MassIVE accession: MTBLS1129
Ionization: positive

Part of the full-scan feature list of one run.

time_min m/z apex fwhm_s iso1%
2.22 316.144 3.1e4 2 29
2.22 345.215 1.4e4 1 37
2.22 120.080 1.2e4 3 -
2.22 615.310 1.0e4 3 -
2.22 321.625 9.0e3 2 -
2.22 604.287 8.5e3 2 -
2.22 447.265 8.5e3 2 29
2.22 349.207 7.9e3 3 -
2.23 729.413 3.2e4 2 35
2.23 373.198 2.5e4 2 37
2.23 413.200 1.9e4 2 -
2.23 256.462 1.8e4 3 -
2.23 730.412 1.0e4 3 26
2.23 392.173 8.6e3 2 34
2.23 376.199 5.6e3 2 -
2.23 384.184 4.0e4 2 37
2.23 630.343 2.0e4 2 28
2.23 356.209 1.3e4 2 44
2.23 472.757 1.3e4 2 54
2.23 213.159 1.0e4 2 -
2.23 430.230 7.6e3 2 -
2.23 256.794 6.6e3 3 -
2.24 530.738 1.6e4 2 65
2.24 391.194 1.3e4 1 -
2.24 419.211 6.2e3 2 -
2.24 606.316 2.6e4 2 63
2.24 546.787 1.3e4 2 46
2.24 404.547 1.1e4 2 64
2.24 417.531 7.1e3 2 -
2.24 420.254 6.3e3 2 -
2.25 228.072 1.3e4 2 -
2.25 208.027 1.2e4 2 -
2.25 369.015 1.1e4 2 -
2.25 169.046 8.4e3 4 -
2.25 424.696 7.6e3 2 47
2.25 218.151 6.6e3 8 -
2.25 426.712 5.3e3 2 -
2.26 244.050 3.2e4 2 -
2.26 210.061 2.8e4 2 19
2.26 203.022 1.8e4 2 -
